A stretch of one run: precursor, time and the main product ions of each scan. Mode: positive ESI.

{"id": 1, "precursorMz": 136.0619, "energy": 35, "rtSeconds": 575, "ions": [[71.0685,55],[88.9542,20],[94.0935,21],[106.9408,999],[108.1293,42],[112.0787,52],[116.0246,25],[117.0465,143],[117.9885,31],[119.0099,58]]}

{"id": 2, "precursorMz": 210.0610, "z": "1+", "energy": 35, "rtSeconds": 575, "ions": [[174.9274,109],[191.0151,49],[192.8942,999]]}

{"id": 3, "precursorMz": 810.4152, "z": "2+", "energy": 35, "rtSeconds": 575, "ions": [[308.1692,27],[456.2662,26],[555.2427,23],[665.8270,64],[666.5366,115],[679.7874,237],[680.5364,498],[722.7243,179],[723.6054,38],[727.7300,26],[736.2797,345],[737.0161,999],[787.9529,74],[788.6154,153],[793.2629,32],[794.0931,62],[801.8514,414],[802.5263,300],[994.3956,43],[995.3646,37],[1065.3950,85],[1066.4363,68],[1164.4130,196],[1165.4382,195],[1166.4385,65],[1221.6128,85],[1222.5709,92],[1223.5447,30]]}

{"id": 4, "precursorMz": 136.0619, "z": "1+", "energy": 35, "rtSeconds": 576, "ions": [[71.0579,506],[72.0420,57],[89.0733,161],[92.9953,83],[107.0008,999],[109.0523,38],[112.0549,208],[114.9981,46],[116.8903,756],[118.0391,86],[118.9608,107],[128.0919,45]]}

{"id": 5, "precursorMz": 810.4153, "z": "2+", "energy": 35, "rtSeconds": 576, "ions": [[308.2159,40],[538.2828,32],[665.9041,120],[666.5194,111],[671.6803,31],[679.8253,455],[680.5333,548],[681.5923,66],[722.3478,131],[722.9786,99],[727.8207,45],[736.3098,944],[737.0287,999],[738.0681,76],[788.1488,236],[789.1141,38],[793.1653,95],[794.0840,56],[801.8259,229],[994.4245,62],[995.6066,41],[1065.4850,134],[1066.5217,64],[1164.4221,311],[1165.4932,170],[1166.4624,57],[1221.5192,142],[1222.5453,66]]}

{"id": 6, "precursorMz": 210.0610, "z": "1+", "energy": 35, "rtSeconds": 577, "ions": [[174.9476,106],[192.9123,999]]}

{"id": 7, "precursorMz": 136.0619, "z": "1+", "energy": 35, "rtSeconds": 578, "ions": [[71.0340,275],[72.0462,59],[73.0616,38],[80.9865,24],[88.9313,122],[93.9427,21],[95.1118,115],[106.9989,999],[108.0967,67],[109.1287,53],[116.9034,559],[117.8842,45],[119.1005,134],[124.9466,86],[128.0728,62]]}

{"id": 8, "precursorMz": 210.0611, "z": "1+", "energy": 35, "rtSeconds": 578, "ions": [[174.9638,99],[192.8687,999]]}

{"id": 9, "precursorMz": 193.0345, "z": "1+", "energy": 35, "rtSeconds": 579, "ions": [[147.1672,41],[175.0838,999]]}

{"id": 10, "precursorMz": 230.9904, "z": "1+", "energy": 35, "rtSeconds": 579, "ions": [[116.1213,27],[126.9340,21],[141.9842,23],[143.1289,85],[149.1852,27],[171.1085,37],[184.0070,21],[185.1102,75],[187.0741,183],[195.0432,99],[196.0491,130],[203.1326,39],[212.9467,999],[214.0102,102]]}

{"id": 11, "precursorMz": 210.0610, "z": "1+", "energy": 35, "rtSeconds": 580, "ions": [[175.0227,108],[192.8607,999]]}

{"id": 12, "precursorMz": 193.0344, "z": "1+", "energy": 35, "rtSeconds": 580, "ions": [[147.0261,60],[174.8999,999]]}

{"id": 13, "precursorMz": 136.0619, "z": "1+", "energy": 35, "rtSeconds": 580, "ions": [[56.9818,37],[71.0187,175],[79.0784,41],[81.0900,104],[89.0488,95],[93.0295,68],[94.0792,35],[95.1018,155],[107.0557,999],[109.1105,64],[116.0616,54],[117.0628,388],[119.0453,64],[124.9176,54]]}

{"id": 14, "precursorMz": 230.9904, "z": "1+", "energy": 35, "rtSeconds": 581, "ions": [[95.0825,31],[128.1717,33],[130.1076,42],[143.0734,92],[160.8496,28],[170.8247,54],[175.1460,84],[184.1256,98],[185.1729,141],[187.0941,269],[189.0885,61],[195.1481,84],[196.1797,82],[202.0332,36],[203.0668,43],[213.1590,999],[214.1230,100]]}

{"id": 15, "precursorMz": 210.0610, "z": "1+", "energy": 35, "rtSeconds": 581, "ions": [[174.9561,108],[192.8902,999]]}

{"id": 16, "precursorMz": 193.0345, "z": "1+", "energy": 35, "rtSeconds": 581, "ions": [[147.0627,50],[174.9169,999]]}

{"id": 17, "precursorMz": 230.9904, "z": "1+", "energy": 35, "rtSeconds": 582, "ions": [[70.0369,154],[114.0892,29],[120.0967,91],[124.0961,40],[129.1698,25],[132.9959,64],[142.0666,462],[143.1318,135],[149.0838,61],[159.0749,21],[169.1493,37],[174.1382,251],[184.0000,469],[185.0567,91],[187.1230,205],[187.9115,56],[195.2415,89],[195.9544,27],[198.2302,26],[202.0531,29],[202.9652,35],[207.1045,73],[212.9058,999],[214.0516,166],[215.2379,28],[220.8046,229],[221.7871,41],[230.9928,71]]}

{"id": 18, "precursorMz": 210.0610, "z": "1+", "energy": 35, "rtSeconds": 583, "ions": [[174.9676,97],[192.8768,999]]}

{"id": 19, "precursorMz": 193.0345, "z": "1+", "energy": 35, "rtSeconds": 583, "ions": [[147.0323,51],[175.0434,999]]}

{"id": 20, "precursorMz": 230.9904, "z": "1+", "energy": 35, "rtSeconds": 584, "ions": [[70.0373,90],[80.9119,37],[115.0868,55],[125.0972,77],[137.1472,60],[141.9751,588],[149.1396,74],[161.2078,91],[167.8763,35],[170.0232,32],[171.0582,135],[174.2247,301],[175.0674,38],[182.1595,64],[183.9858,709],[185.0717,181],[186.7776,470],[194.0359,50],[195.0934,61],[196.2166,34],[202.1916,85],[208.0567,76],[211.9500,224],[213.1014,999],[214.1952,61],[215.2085,41],[220.9053,411],[221.8578,57]]}

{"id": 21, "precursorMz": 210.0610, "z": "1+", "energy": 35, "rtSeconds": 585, "ions": [[174.9195,114],[192.8955,999]]}

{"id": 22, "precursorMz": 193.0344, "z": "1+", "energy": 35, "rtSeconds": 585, "ions": [[146.9698,63],[174.9184,999]]}

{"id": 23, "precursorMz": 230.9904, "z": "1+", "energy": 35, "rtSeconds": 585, "ions": [[70.0917,81],[74.0081,49],[114.0799,89],[124.0857,93],[125.0789,51],[132.1100,54],[142.1329,957],[143.1309,121],[155.0995,73],[169.9628,62],[170.8889,73],[174.2039,136],[183.1195,137],[184.1445,420],[185.1617,140],[187.0243,493],[188.0492,69],[189.1017,70],[193.2229,57],[195.2474,50],[196.0663,67],[200.8818,155],[206.9682,47],[211.1016,82],[212.0951,479],[213.1376,999],[214.1829,121],[220.8479,307]]}

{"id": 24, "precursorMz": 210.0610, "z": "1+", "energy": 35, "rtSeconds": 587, "ions": [[175.0159,108],[192.8783,999]]}

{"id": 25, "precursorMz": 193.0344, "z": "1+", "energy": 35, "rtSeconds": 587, "ions": [[146.9853,58],[174.9142,999]]}

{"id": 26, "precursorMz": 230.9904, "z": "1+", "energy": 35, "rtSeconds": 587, "ions": [[70.0487,86],[101.9208,38],[114.0824,96],[120.0562,95],[124.1217,66],[125.0348,45],[142.1416,598],[143.0994,110],[150.9875,38],[170.0674,80],[171.0592,60],[173.1602,65],[174.2030,232],[184.1794,484],[185.2150,190],[186.1535,197],[186.9830,517],[189.0856,118],[190.7865,81],[201.0255,60],[202.0269,100],[203.1757,63],[204.1116,51],[209.1261,96],[210.8278,51],[212.1059,576],[213.0745,999],[214.1120,147]]}

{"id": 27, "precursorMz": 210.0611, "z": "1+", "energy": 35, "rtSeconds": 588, "ions": [[174.9802,109],[192.9217,999]]}

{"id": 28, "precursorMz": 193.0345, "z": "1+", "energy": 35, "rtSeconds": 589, "ions": [[147.0165,72],[174.9038,999]]}

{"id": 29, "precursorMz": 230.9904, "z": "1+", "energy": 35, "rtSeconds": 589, "ions": [[70.0753,149],[124.1531,34],[142.0372,701],[143.1351,76],[155.1502,44],[157.1034,38],[170.1651,75],[171.0939,86],[173.2120,36],[174.1760,247],[180.0688,38],[184.0453,387],[185.2380,88],[186.0277,151],[187.0469,653],[188.9897,158],[191.0913,56],[194.1489,53],[200.9400,83],[202.1643,172],[203.1079,86],[203.7896,62],[212.1280,402],[213.1299,999],[214.0416,120],[220.9330,115],[221.9670,41],[229.2029,33]]}

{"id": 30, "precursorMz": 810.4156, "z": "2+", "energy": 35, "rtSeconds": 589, "ions": [[308.1595,51],[439.2533,27],[456.1917,42],[538.3529,26],[555.2000,28],[665.9459,161],[666.5777,102],[680.0889,959],[722.3923,129],[723.0510,104],[727.6932,46],[736.3631,999],[737.0075,751],[788.1221,263],[793.1468,94],[794.0032,57],[801.9308,631],[994.3894,67],[995.3922,35],[1065.3771,156],[1066.4231,78],[1136.4479,29],[1164.4617,340],[1165.4438,180],[1166.4941,35],[1221.5035,138],[1222.3916,94],[1358.5087,28]]}

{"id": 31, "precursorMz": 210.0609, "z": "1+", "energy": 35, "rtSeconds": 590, "ions": [[174.9378,106],[191.0606,24],[192.8821,999]]}

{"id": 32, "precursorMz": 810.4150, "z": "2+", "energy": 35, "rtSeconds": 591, "ions": [[308.3285,50],[538.2289,36],[666.1259,236],[667.1146,50],[679.7884,524],[680.4847,533],[681.4568,65],[722.5225,240],[723.5654,52],[727.7283,72],[728.5913,47],[736.3174,889],[737.0082,999],[738.0381,63],[788.0273,255],[788.9014,46],[793.1407,100],[793.9012,78],[801.8057,211],[802.4639,39],[994.3790,76],[1065.4963,131],[1066.4340,70],[1164.3901,361],[1165.4735,185],[1166.4542,71],[1221.4590,127],[1222.5032,83]]}

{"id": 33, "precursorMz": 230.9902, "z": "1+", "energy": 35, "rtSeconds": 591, "ions": [[98.9507,52],[110.9952,39],[125.0447,39],[129.0869,45],[134.9529,30],[142.1747,125],[143.1160,140],[149.1377,34],[157.0484,80],[158.8556,83],[161.1865,42],[162.9162,33],[167.1777,60],[170.0390,39],[173.2052,57],[174.2055,32],[184.1184,204],[185.0820,265],[186.8928,999],[187.9402,45],[188.9828,72],[189.9999,53],[195.0359,39],[201.0786,226],[203.2567,106],[207.0473,51],[213.0400,943],[221.8887,92]]}

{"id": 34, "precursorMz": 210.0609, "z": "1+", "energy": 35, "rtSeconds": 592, "ions": [[175.0143,103],[191.0574,37],[192.8697,999]]}

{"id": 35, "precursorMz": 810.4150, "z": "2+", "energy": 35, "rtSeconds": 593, "ions": [[456.2609,21],[665.7245,29],[666.4804,135],[680.2219,465],[681.0131,134],[722.8022,107],[723.4841,49],[727.7313,30],[728.4345,28],[736.3535,132],[737.0565,999],[788.4908,158],[793.5981,53],[802.2546,480],[803.0195,59],[994.6291,44],[995.5925,24],[1065.3251,50],[1066.4025,80],[1164.4163,81],[1165.4680,216],[1166.5592,49],[1221.4672,27],[1222.4944,83],[1223.5051,21],[1359.5815,21]]}

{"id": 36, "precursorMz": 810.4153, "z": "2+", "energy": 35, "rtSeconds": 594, "ions": [[308.2073,40],[456.2891,32],[665.8923,136],[666.5181,127],[680.0727,839],[681.0073,165],[722.3759,100],[723.0320,90],[723.7522,37],[727.9428,68],[736.2898,951],[737.0163,999],[737.9586,54],[780.2333,30],[788.3419,310],[793.1347,86],[793.9783,63],[801.9020,275],[994.3613,58],[995.4526,32],[1065.4012,121],[1066.4534,81],[1164.4230,302],[1165.4791,174],[1166.5244,58],[1221.4827,151],[1222.4519,80],[1223.5088,29]]}

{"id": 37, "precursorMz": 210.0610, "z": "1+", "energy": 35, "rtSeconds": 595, "ions": [[175.0070,99],[191.0632,78],[192.8560,999],[193.9908,28]]}

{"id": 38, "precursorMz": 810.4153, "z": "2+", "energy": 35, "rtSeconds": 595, "ions": [[439.2128,34],[456.1716,35],[665.8339,129],[666.5043,115],[679.8378,423],[680.5043,461],[681.5507,43],[722.3807,99],[723.0216,88],[727.5997,51],[736.3391,999],[737.0803,952],[737.9498,81],[787.8494,124],[788.5048,162],[793.0695,50],[793.7985,63],[801.5153,143],[802.1620,405],[994.4633,66],[1065.3800,129],[1066.3801,84],[1164.3909,313],[1165.4661,196],[1166.5763,63],[1221.5098,98],[1222.4967,94],[1223.5026,36]]}

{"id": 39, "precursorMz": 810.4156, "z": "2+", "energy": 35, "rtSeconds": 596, "ions": [[456.1715,23],[538.2635,21],[666.0612,135],[667.0740,34],[680.0731,490],[680.9311,77],[681.5474,24],[722.6556,135],[723.6387,25],[728.2409,46],[736.5666,999],[737.5042,185],[788.0200,140],[788.9687,48],[792.7371,22],[793.5486,56],[801.8310,154],[994.3782,47],[995.5254,22],[1065.3708,79],[1066.3845,40],[1164.4578,193],[1165.4553,98],[1166.4369,41],[1221.4725,72],[1222.5264,47],[1223.4395,23]]}

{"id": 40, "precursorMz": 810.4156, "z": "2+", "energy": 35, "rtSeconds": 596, "ions": [[308.1603,29],[456.3243,27],[666.0679,136],[667.1451,21],[680.0317,539],[681.0306,133],[722.6301,130],[723.5377,22],[728.1445,38],[736.5906,999],[737.5867,221],[788.0096,159],[789.0673,51],[793.3236,39],[794.1719,42],[801.7486,260],[802.5258,80],[994.3571,50],[995.4081,25],[1065.4404,89],[1066.4425,45],[1067.3645,20],[1163.8456,21],[1164.4558,170],[1165.5051,108],[1166.4927,59],[1221.4143,78],[1222.4719,54]]}

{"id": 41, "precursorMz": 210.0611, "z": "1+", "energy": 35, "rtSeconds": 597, "ions": [[174.9199,93],[192.8127,999],[193.9245,23]]}

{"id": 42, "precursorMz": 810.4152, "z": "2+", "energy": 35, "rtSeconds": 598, "ions": [[308.1359,29],[626.3565,27],[666.0802,146],[666.9167,38],[679.7616,435],[680.4929,421],[681.3970,69],[722.6277,154],[727.5992,40],[728.2261,47],[736.3480,999],[737.1724,824],[788.0350,236],[788.9930,63],[792.8062,27],[793.4597,92],[801.7668,197],[802.5307,32],[994.4463,58],[995.4197,36],[1065.4089,105],[1066.4709,74],[1164.3900,272],[1165.4382,174],[1166.5245,59],[1221.4022,122],[1222.4617,80],[1223.5637,30]]}

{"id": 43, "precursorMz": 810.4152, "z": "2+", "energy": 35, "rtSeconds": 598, "ions": [[308.2692,21],[456.2039,26],[666.0314,114],[667.0304,28],[679.7663,238],[680.6017,327],[682.1627,21],[722.3312,59],[723.1074,91],[728.1086,27],[736.5913,999],[737.5770,177],[788.0591,150],[789.0504,39],[793.1291,59],[793.8879,26],[801.7518,234],[802.5947,83],[994.3376,45],[995.3709,21],[1065.4089,84],[1066.4155,45],[1164.4070,169],[1165.4575,116],[1166.5094,39],[1221.4716,74],[1222.5106,44]]}

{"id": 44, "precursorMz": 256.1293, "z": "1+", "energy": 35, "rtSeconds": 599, "ions": [[86.0086,21],[97.0263,126],[99.1366,88],[114.0181,242],[155.0910,999],[156.1168,69],[210.0994,25],[212.0694,27],[214.0484,23],[237.0759,110],[238.2869,45],[239.0417,44]]}

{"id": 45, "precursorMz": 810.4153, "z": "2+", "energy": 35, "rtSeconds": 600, "ions": [[308.2427,28],[456.3583,22],[666.0296,122],[667.0468,30],[679.7683,257],[680.5169,279],[681.4645,33],[722.6752,139],[723.5146,20],[727.9369,45],[736.5714,999],[737.5511,195],[788.0961,137],[789.1029,28],[793.2520,48],[793.8858,22],[801.7432,118],[802.5142,26],[994.3298,39],[995.2361,31],[1065.3784,85],[1066.4293,33],[1164.4470,165],[1165.4961,114],[1166.4888,36],[1221.4355,71],[1222.4343,45],[1223.4465,28]]}

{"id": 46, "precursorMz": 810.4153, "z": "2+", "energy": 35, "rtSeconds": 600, "ions": [[308.1830,25],[456.2763,21],[665.8186,64],[666.4747,86],[679.7737,241],[680.5842,304],[722.3126,70],[723.1213,89],[727.7112,31],[728.6086,28],[736.5853,999],[737.4919,212],[788.0580,157],[789.0380,42],[793.1125,37],[793.9891,41],[801.7374,214],[802.4789,82],[994.3470,52],[995.4482,26],[1065.4070,90],[1066.4437,38],[1164.4048,190],[1165.4694,115],[1166.4561,49],[1221.4736,72],[1222.3936,53]]}

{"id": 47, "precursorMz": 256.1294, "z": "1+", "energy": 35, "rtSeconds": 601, "ions": [[86.1016,21],[97.0688,107],[99.1368,92],[114.0598,235],[155.0613,999],[210.0191,30],[212.1082,32]]}

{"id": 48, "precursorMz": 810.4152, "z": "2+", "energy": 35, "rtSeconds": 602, "ions": [[308.2798,46],[456.2578,45],[666.1907,232],[667.1235,36],[680.0453,772],[681.0178,162],[722.3693,105],[723.0466,166],[727.7316,76],[728.5807,35],[736.3063,883],[737.0746,999],[788.0229,244],[788.9468,44],[793.2968,71],[794.0040,62],[801.7416,219],[994.4092,53],[995.3840,42],[1065.4467,131],[1066.4974,54],[1164.4471,296],[1165.4921,189],[1166.5115,67],[1221.5153,85],[1222.3892,76],[1223.4974,39],[1358.5900,34]]}

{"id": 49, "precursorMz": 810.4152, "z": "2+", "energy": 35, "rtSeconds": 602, "ions": [[308.1929,41],[456.1515,32],[555.2004,29],[665.8521,104],[666.5303,110],[679.6051,78],[680.2455,801],[681.4788,75],[722.6161,195],[723.4766,47],[727.7098,49],[736.3610,999],[737.0856,882],[738.0535,75],[787.8463,129],[788.5756,141],[793.6524,77],[801.4124,89],[802.0320,437],[994.3399,71],[995.4376,28],[1065.4598,143],[1066.4561,61],[1164.4517,298],[1165.4708,176],[1166.4797,61],[1221.4557,125],[1222.4456,77]]}

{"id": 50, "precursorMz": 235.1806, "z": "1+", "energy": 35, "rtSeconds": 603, "ions": [[86.0658,999],[87.0621,580],[166.1593,80],[217.9813,28]]}

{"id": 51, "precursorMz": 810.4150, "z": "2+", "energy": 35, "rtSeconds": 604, "ions": [[308.2093,47],[665.7182,150],[666.5110,137],[679.7654,485],[680.5569,578],[722.5583,223],[723.5372,49],[727.7405,65],[728.6422,37],[736.2762,999],[736.9210,759],[737.6047,293],[787.7849,164],[788.4564,157],[792.7848,56],[793.5936,103],[801.8148,233],[994.3301,77],[995.3925,38],[1065.3802,125],[1066.4624,82],[1164.3806,343],[1165.4426,190],[1166.4985,77],[1221.5676,139],[1222.4868,72],[1223.5966,46],[1358.5778,41]]}

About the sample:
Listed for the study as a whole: Jatropha curcas, blank sample
MS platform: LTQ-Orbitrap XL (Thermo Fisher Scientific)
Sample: tissue: fruit; isolate: KDRI2022_SE15_JC0004; organism: Jatropha curcas; dev stage: stage 4
Study: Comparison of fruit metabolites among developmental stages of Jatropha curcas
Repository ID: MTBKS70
